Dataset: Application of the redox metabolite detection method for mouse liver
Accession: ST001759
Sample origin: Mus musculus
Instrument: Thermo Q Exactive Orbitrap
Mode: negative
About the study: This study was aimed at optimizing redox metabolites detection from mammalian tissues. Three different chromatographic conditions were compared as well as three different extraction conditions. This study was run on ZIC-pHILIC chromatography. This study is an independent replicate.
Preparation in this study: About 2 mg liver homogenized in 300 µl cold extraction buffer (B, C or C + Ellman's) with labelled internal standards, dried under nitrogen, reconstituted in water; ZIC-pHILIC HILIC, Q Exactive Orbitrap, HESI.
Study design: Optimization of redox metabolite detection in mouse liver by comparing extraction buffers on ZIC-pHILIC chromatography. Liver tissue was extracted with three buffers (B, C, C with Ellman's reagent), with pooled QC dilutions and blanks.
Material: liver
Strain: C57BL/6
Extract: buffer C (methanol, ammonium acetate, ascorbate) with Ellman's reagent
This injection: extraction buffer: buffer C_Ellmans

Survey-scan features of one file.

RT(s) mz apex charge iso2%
1150 350.871 4.1e4 - -
1152 94.993 3.4e5 - -
1152 200.958 6.2e4 - -
1152 234.945 5.9e4 - -
1153 262.907 1.1e5 - -
1153 394.851 6.9e4 - -
1153 246.930 5.7e4 - -
1153 310.878 5.2e4 - -
1153 300.917 3.8e4 - -
1153 382.866 3.7e4 - -
1155 434.844 7.2e4 - -
1155 266.929 7.0e4 - -
1156 364.874 8.5e4 - -
1158 306.986 1.7e5 - -
1158 257.982 9.6e4 - -
1158 416.948 9.3e4 - -
1158 291.895 8.8e4 - -
1158 364.991 5.4e4 - -
1158 503.055 4.1e4 - -
1158 152.989 4.1e4 - -
1159 306.922 6.4e4 - -
1159 503.824 6.2e4 - -
1159 500.815 5.7e4 - -
1159 372.894 5.4e4 - -
1161 240.950 3.9e4 - -
1162 412.886 4.0e4 - -
1162 115.076 2.8e5 - -
1162 344.878 9.6e4 - -
1162 417.856 8.5e4 - -
1162 311.892 7.0e4 - -
1162 478.858 5.0e4 - -
1164 523.820 6.7e4 - -
1164 356.885 4.2e4 - -
1166 397.860 8.4e4 - -
1167 450.842 6.8e4 - -
1167 556.807 5.8e4 - -
1167 576.803 5.3e4 - -
1169 156.943 8.6e4 - -
1169 439.863 5.8e4 - -
1169 682.771 5.2e4 - -
